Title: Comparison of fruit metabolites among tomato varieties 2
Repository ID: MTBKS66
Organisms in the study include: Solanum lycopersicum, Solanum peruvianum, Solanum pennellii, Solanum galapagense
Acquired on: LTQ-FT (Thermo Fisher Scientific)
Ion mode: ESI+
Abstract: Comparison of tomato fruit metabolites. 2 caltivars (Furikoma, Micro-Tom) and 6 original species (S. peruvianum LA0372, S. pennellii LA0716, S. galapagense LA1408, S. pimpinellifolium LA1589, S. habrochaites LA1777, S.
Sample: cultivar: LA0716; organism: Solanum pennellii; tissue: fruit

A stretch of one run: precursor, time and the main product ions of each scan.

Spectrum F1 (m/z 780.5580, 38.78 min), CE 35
405.1722, 25
432.8737, 14
462.2897, 23
500.2994, 100
502.3779, 78
518.1113, 45
518.7142, 79
520.2850, 45
554.6498, 60
556.1854, 62
559.1993, 7
651.3388, 17
673.1829, 16
694.1339, 13
700.5295, 16
721.3235, 46
727.3488, 59
744.5937, 44
748.8892, 15
761.4606, 26

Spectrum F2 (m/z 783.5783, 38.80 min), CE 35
467.4251, 5
502.4105, 100
503.2846, 25
520.3624, 85
521.2592, 49
539.4189, 8
593.4263, 12
642.3447, 13
662.7130, 7
668.2640, 20
765.2353, 10

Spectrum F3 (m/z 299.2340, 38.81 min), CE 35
97.1227, 10
109.0938, 100
127.1538, 38
135.0279, 4
169.1133, 6
173.1470, 12
191.1922, 6
195.1013, 7
215.1830, 5
229.1428, 13
238.2439, 6
240.9957, 11
252.1172, 11
257.2699, 17
271.0923, 34
271.9908, 14
281.2368, 51
283.2365, 13
284.1060, 11
285.1822, 15

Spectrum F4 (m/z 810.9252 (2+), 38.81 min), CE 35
439.1654, 4
666.0408, 28
679.8351, 64
680.5104, 46
722.6248, 25
727.6112, 7
728.4536, 5
736.2726, 100
736.9748, 89
788.0928, 34
793.1116, 17
793.9402, 8
801.7009, 5
994.3948, 9
1065.4469, 11
1066.4113, 8
1164.5137, 33
1165.5234, 17
1221.4988, 13
1222.6316, 8

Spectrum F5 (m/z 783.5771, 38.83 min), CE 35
458.5116, 6
502.3165, 43
503.3362, 78
520.3994, 100
521.5136, 18
557.8390, 5
558.8413, 30
600.0952, 8
686.2433, 30
746.0279, 5
757.8105, 13

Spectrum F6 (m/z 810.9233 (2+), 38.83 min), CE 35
665.9898, 14
679.9794, 50
680.8404, 7
722.5839, 17
727.7394, 5
736.5546, 100
737.3790, 11
788.0944, 15
793.1817, 10
794.0054, 5
1065.4224, 8
1164.4414, 19
1165.5286, 10
1221.6021, 8
1222.5227, 4

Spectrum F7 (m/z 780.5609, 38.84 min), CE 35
398.3610, 8
492.1187, 17
493.4693, 26
502.4225, 100
518.3080, 21
519.4810, 16
520.3959, 29
534.5595, 17
568.2731, 8
611.5870, 14
639.5971, 12
645.8069, 10
668.3068, 14
691.3636, 15
698.5068, 36
729.3036, 12
762.5730, 29

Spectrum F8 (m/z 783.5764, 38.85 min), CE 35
443.2062, 20
467.1444, 10
502.4385, 100
503.3970, 90
520.6401, 35
521.3725, 46
581.0619, 28
600.3626, 21
642.5945, 22
654.1193, 28

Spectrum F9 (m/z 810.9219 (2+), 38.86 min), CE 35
666.0367, 21
680.0431, 79
680.9012, 7
722.5516, 23
728.0715, 8
736.3422, 100
737.0035, 65
788.0965, 28
788.9156, 5
793.4892, 13
994.4477, 7
1065.3938, 11
1164.5187, 27
1165.5486, 15
1221.5363, 13
1222.5356, 6

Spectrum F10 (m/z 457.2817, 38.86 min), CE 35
197.0021, 88
215.0201, 7
281.0520, 9
285.0907, 77
350.9051, 15
369.1996, 100

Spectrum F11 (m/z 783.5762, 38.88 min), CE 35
464.9376, 21
503.1749, 100
513.3115, 34
520.3173, 45
521.3195, 20
598.5152, 10
600.0009, 4
624.0921, 10
698.3732, 16
739.1597, 12

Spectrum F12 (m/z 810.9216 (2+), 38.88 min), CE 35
665.7734, 8
666.3979, 7
680.0220, 51
680.8997, 5
722.6071, 13
736.5495, 100
737.4049, 11
787.8751, 13
788.4963, 10
793.4017, 10
1065.4138, 7
1066.5439, 5
1164.5217, 16
1165.5513, 10
1221.4482, 8
1222.5283, 6

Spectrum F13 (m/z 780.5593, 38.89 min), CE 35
500.3986, 100
501.2977, 36
502.3003, 93
518.1938, 22
520.4178, 42
551.9833, 19
568.5779, 12
595.4704, 10
597.4747, 25
639.3030, 20
697.7093, 47
710.5107, 15
721.0347, 14

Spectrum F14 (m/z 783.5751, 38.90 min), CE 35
502.4072, 52
503.4689, 94
520.2979, 100
521.2668, 56
523.3009, 8
575.6920, 6
600.6702, 11
654.3135, 8
670.8920, 8
671.5280, 9
708.8196, 12
746.9516, 9

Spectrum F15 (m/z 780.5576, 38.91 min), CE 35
393.9760, 21
441.1685, 25
479.0916, 9
485.4576, 7
500.3282, 57
502.2668, 54
518.5009, 100
519.9210, 23
520.6373, 17
523.3937, 9
528.3419, 16
538.3702, 31
583.5235, 7
597.5915, 31
638.9158, 27
645.2507, 4
680.4938, 20
697.2608, 10
721.5632, 9
753.6366, 9
762.6666, 59
763.7350, 13

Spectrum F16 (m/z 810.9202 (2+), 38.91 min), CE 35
665.9605, 10
680.1210, 52
722.6713, 11
727.7389, 6
736.5692, 100
737.4846, 10
788.1071, 21
793.6136, 8
994.4157, 4
1065.4731, 9
1066.4259, 4
1164.4946, 15
1165.4929, 11
1221.4774, 9
1222.6133, 5

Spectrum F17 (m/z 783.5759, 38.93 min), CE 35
307.3286, 8
334.2097, 7
464.0043, 12
502.1452, 91
503.2774, 43
520.3132, 100
521.4485, 43
600.5013, 8
653.6022, 4
708.8078, 6
751.2138, 25
752.2719, 12
765.2381, 16

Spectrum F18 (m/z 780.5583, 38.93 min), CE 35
441.3934, 11
443.7984, 23
455.2935, 11
471.9124, 19
482.1768, 7
492.5514, 7
500.3713, 89
501.4080, 5
502.3041, 35
518.3461, 27
520.3054, 100
524.5560, 7
540.2730, 8
556.3527, 6
572.3227, 11
597.4572, 29
598.4860, 7
651.9995, 11
655.5269, 10
663.7739, 12
697.3515, 34
721.1979, 16
744.5569, 7
762.4308, 33

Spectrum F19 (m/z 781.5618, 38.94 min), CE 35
252.2893, 17
362.3791, 34
379.2123, 60
394.3234, 19
451.2473, 15
481.8868, 32
489.1100, 26
500.3315, 57
501.4709, 49
502.3286, 22
503.1386, 71
504.6771, 8
518.3046, 16
520.2493, 100
521.5554, 66
525.4580, 11
550.1740, 20
562.1204, 9
584.5947, 30
598.4810, 17
619.2390, 23
627.2812, 21
648.1783, 10
677.2769, 31
681.3863, 12
697.4039, 48
698.4475, 47
707.8598, 49

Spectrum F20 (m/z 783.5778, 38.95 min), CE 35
277.0468, 5
355.1774, 5
502.5031, 100
503.4651, 42
520.5748, 68
521.5104, 78
558.8024, 32
575.4545, 5
599.4091, 11
600.4139, 19
671.0995, 13

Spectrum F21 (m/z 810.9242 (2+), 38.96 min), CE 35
666.0475, 21
680.0701, 79
680.8786, 6
722.3219, 16
723.0432, 11
727.5129, 8
736.3434, 100
737.1074, 79
788.1604, 27
793.2233, 19
794.0815, 4
801.6784, 5
994.3853, 5
1065.4167, 10
1066.4473, 5
1164.5265, 27
1165.5389, 17
1221.4554, 10
1222.4529, 7

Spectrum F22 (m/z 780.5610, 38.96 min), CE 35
273.3292, 6
321.2651, 17
492.6660, 18
500.3220, 100
501.3098, 7
502.5408, 79
520.3371, 19
553.9810, 5
585.2772, 8
597.2187, 33
618.1840, 10
650.3895, 7
652.3163, 8
695.4807, 9
697.3810, 9
744.5975, 20

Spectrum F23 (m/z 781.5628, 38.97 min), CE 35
229.0565, 14
415.0951, 5
434.8159, 10
456.4830, 20
457.2007, 8
500.5052, 10
501.4908, 18
502.3351, 28
519.1468, 50
521.4681, 17
537.3564, 17
539.3079, 12
583.1957, 26
598.3491, 9
600.6395, 18
604.7888, 16
609.5506, 28
626.1435, 9
637.4041, 22
647.2660, 13
651.6793, 13
652.4509, 11
659.1037, 15
659.9899, 6
683.4776, 8
695.3345, 5
698.2296, 63
763.3104, 100

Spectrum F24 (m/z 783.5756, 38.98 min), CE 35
311.1894, 15
379.0281, 6
502.2958, 100
503.4130, 54
520.7349, 26
521.4485, 5
597.6412, 6
600.7676, 4
724.3946, 7

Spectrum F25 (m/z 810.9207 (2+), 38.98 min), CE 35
666.1290, 13
680.0345, 44
680.9432, 6
722.6473, 13
727.6288, 5
736.5499, 100
737.4077, 11
788.0880, 16
793.1081, 8
1065.3983, 9
1164.4990, 17
1165.4774, 10
1221.5415, 7
1222.5367, 5

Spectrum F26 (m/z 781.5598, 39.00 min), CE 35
227.2834, 19
268.1855, 16
282.2671, 33
409.0372, 20
465.1390, 19
478.3918, 52
485.3079, 32
500.3147, 40
502.3360, 35
503.3727, 21
518.1464, 42
519.3353, 57
520.6136, 28
521.5020, 40
550.5732, 23
554.6962, 23
592.4837, 18
597.3847, 17
610.4110, 27
629.0635, 18
681.3668, 51
693.3706, 17
698.5412, 33
707.8351, 99
712.5353, 27
722.5786, 56
740.1125, 27
763.4939, 100

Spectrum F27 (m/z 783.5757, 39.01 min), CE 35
365.1010, 4
502.2280, 66
503.5187, 100
504.4013, 9
520.2044, 44
521.2151, 42
559.0704, 44
571.1580, 6
591.3806, 4
626.3271, 5
646.4181, 9
681.7811, 7
706.3083, 11
743.4653, 16
765.4667, 12

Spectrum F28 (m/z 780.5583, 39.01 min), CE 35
297.1415, 29
319.2979, 16
332.1224, 6
387.4549, 7
443.2283, 6
478.2416, 18
498.2800, 11
499.4038, 6
500.3408, 43
502.3659, 23
518.2730, 25
520.4458, 100
538.1318, 13
568.3132, 15
576.6533, 6
595.4891, 24
597.6017, 21
599.1789, 23
649.4631, 11
666.6214, 10
667.2239, 9
682.5366, 45
697.3937, 17
720.6295, 14
728.6816, 19
740.3115, 21
748.5800, 15
763.0310, 31

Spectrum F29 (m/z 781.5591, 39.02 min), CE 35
339.2576, 21
379.2725, 7
405.2775, 51
445.3345, 13
454.3595, 12
488.1075, 13
500.1952, 11
501.1544, 31
502.5933, 91
519.4611, 19
520.4532, 41
521.6520, 15
536.2430, 9
568.3240, 8
589.5276, 14
598.4012, 24
657.2490, 23
662.5462, 25
676.1204, 33
680.9417, 21
698.4393, 63
707.4532, 29
710.6803, 26
721.6259, 19
727.3277, 100
735.1077, 11
737.1022, 11
768.6554, 47

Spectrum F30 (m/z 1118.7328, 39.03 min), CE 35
429.2661, 53
480.2891, 90
610.4460, 46
663.2319, 20
665.2882, 38
794.5908, 40
799.9993, 84
918.4314, 100
925.9053, 46
956.6855, 23
989.4839, 32

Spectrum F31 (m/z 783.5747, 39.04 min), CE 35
325.2161, 11
502.2549, 100
503.4302, 64
520.3939, 55
521.4418, 15
546.6158, 15
558.6619, 21
575.3358, 6
600.5798, 17
619.2032, 11
654.5092, 4
671.1602, 13
724.4321, 20
747.8150, 10

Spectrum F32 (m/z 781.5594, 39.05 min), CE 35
226.9927, 17
282.0470, 11
293.3382, 20
321.2289, 25
374.4006, 22
425.1138, 16
431.3295, 21
445.4996, 14
463.3028, 78
468.8246, 26
479.7374, 20
487.0879, 15
500.5558, 80
501.4025, 37
502.3686, 68
514.2997, 40
518.3258, 80
519.4395, 66
520.4702, 92
521.3588, 51
564.4698, 11
618.1551, 11
671.2552, 12
697.7468, 45
700.3937, 25
707.5053, 34
738.9290, 56
763.3177, 100

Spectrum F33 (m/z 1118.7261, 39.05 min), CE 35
610.1410, 54
654.3477, 15
793.9268, 39
794.6356, 38
911.5035, 64
918.0209, 100
987.6511, 16
1030.8213, 20
1044.1715, 30
1091.4846, 48

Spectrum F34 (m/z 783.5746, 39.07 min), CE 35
493.3291, 34
495.7505, 10
502.3499, 100
503.5089, 89
520.3391, 73
521.2653, 59
571.2755, 22
641.1945, 21
720.4003, 16
751.4109, 11

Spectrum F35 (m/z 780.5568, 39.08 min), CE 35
454.0916, 28
474.5706, 6
500.1123, 44
500.7376, 6
502.4182, 70
509.7825, 15
518.6161, 62
520.3405, 100
541.4665, 16
548.9576, 80
575.5675, 17
589.6507, 11
597.3945, 21
598.2843, 6
697.3260, 70
721.0984, 17
737.3286, 45
753.8171, 16
762.2905, 19

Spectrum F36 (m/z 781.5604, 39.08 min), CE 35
324.0560, 59
351.0733, 7
405.9418, 10
457.4615, 14
501.5490, 36
502.3147, 53
503.3585, 13
518.8868, 11
519.6514, 6
550.1545, 7
553.9215, 31
559.4371, 6
589.5165, 14
663.4969, 17
664.1279, 12
683.7503, 10
693.3599, 10
697.5422, 10
707.9421, 42
722.2374, 23
745.5770, 7
763.6091, 100
764.7885, 12

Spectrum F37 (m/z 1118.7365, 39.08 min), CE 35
437.3091, 47
510.2125, 22
551.2379, 32
602.4458, 72
609.2919, 17
610.5359, 11
647.2017, 50
839.8851, 35
874.8154, 77
918.3423, 20
919.6648, 100
1030.3047, 26

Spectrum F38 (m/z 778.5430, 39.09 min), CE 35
450.9389, 45
467.5060, 43
468.4689, 43
471.4022, 17
496.1504, 16
500.8180, 37
518.5071, 100
524.3953, 42
536.3245, 22
537.2900, 69
552.3279, 72
553.6867, 81
607.0717, 69
616.4012, 75
624.3113, 47
680.1415, 71
688.1611, 24
719.5353, 14
742.5565, 26
757.5363, 22
760.3627, 86

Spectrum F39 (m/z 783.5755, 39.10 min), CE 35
253.1988, 6
501.5269, 19
502.3419, 69
503.5836, 77
520.5803, 100
521.4144, 44
549.4295, 49
597.6286, 18
599.3907, 11
600.2193, 9
627.3956, 41
661.4800, 25
765.2482, 16

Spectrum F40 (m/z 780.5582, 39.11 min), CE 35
293.1785, 9
335.2068, 8
381.2573, 7
383.2789, 10
388.2961, 16
396.4810, 23
441.1457, 27
453.1236, 10
461.6619, 19
469.2665, 7
487.0358, 6
497.3328, 14
498.6935, 15
500.3291, 85
502.3926, 92
518.3451, 61
520.2654, 100
535.2018, 17
549.0137, 30
553.4256, 76
601.4268, 5
611.2762, 8
618.3477, 12
619.5049, 21
694.5034, 25
697.4644, 53
762.4366, 59

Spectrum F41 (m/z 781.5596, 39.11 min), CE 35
267.2457, 8
443.5276, 10
448.4520, 9
463.2335, 27
500.3188, 81
501.4214, 51
502.4326, 35
503.3079, 9
518.0565, 28
520.6080, 17
551.1143, 13
582.3293, 10
598.5210, 65
616.6793, 9
617.3289, 19
652.6282, 15
671.6946, 4
680.2971, 31
683.3701, 17
712.1230, 7
722.2380, 7
763.1762, 100

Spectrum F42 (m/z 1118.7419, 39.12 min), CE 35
449.0905, 24
514.2651, 26
609.5043, 20
650.7247, 100
791.4860, 27
857.3712, 16
900.4003, 25
926.3430, 77
946.3677, 38
956.5339, 58

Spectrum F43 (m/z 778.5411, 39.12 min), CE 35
265.1049, 9
422.0920, 23
455.4626, 27
468.2621, 24
470.4597, 6
475.4663, 14
478.4636, 9
500.5168, 100
505.5774, 6
516.4617, 23
518.3206, 9
522.3214, 7
542.4329, 20
544.9650, 18
551.2866, 13
552.2704, 7
563.1171, 22
595.2487, 6
647.1903, 8
663.1489, 9
668.7668, 24
703.5472, 10
734.1733, 53
745.1570, 15
760.4512, 37
761.1879, 27

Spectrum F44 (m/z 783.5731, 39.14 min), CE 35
404.1714, 11
463.8337, 7
502.4368, 100
503.4490, 50
520.5154, 54
521.4379, 34
558.7945, 9
600.5184, 16
619.7521, 15
765.6377, 8

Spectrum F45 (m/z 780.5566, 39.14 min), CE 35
296.1790, 4
319.3156, 16
380.1949, 6
464.0803, 8
472.0067, 8
487.3516, 19
496.8466, 8
500.0938, 82
502.3069, 80
518.3132, 82
520.4126, 100
523.4561, 17
549.1913, 17
559.4371, 7
582.4707, 8
597.7170, 13
608.0893, 5
617.3721, 22
638.9022, 12
641.7214, 26
683.3703, 5
697.3860, 19
714.4322, 12
762.5646, 14
763.7218, 7

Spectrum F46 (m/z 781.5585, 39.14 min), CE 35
240.2036, 54
324.2510, 14
337.2491, 26
459.5315, 17
463.1148, 12
488.5673, 48
502.6578, 25
520.4616, 53
521.4568, 62
538.0809, 5
571.1927, 17
577.5296, 36
582.6125, 16
597.5620, 13
598.3372, 10
631.2312, 51
656.0818, 35
698.3391, 33
708.0084, 100
712.3885, 31
722.3378, 7
762.7479, 44
763.4062, 35

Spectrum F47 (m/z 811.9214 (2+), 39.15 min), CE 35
666.2932, 8
666.9164, 9
679.8713, 10
680.6951, 74
681.4051, 13
723.3156, 16
728.4723, 10
736.6699, 38
737.3143, 100
737.9304, 28
788.8408, 21
789.5364, 10
794.1141, 15
802.6684, 7
1066.4297, 7
1067.3779, 8
1164.5693, 8
1165.5338, 14
1166.5205, 18
1167.5088, 6
1222.5228, 7
1223.5065, 10

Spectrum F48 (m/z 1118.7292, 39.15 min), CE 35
800.3944, 100
908.3009, 67
956.3333, 63
968.7242, 40
989.0571, 57
1024.1948, 47
1030.4775, 94
1086.3147, 55
1100.8965, 25

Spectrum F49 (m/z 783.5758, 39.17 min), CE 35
237.2138, 27
283.3350, 14
367.4014, 14
444.3275, 22
466.2341, 26
502.4483, 100
503.2656, 79
513.4573, 20
520.4911, 95
521.2884, 25
542.3636, 16
559.2881, 99
573.3219, 8
600.4189, 10
643.2906, 7
751.3541, 12

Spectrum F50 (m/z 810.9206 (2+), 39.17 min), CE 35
665.9971, 12
680.1271, 50
722.5981, 11
727.6537, 6
736.6626, 100
788.0555, 16
793.1013, 5
1065.3989, 6
1164.5126, 18
1165.5437, 9
1221.5471, 8

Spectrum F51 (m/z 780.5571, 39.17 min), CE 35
221.7758, 12
410.0796, 6
442.3516, 19
492.2257, 9
500.2310, 100
502.4958, 28
518.3761, 15
520.0897, 57
545.2867, 9
548.7522, 34
597.2966, 8
672.0252, 4
695.9771, 8
697.6169, 20
721.5529, 8
759.6921, 4
762.3158, 6
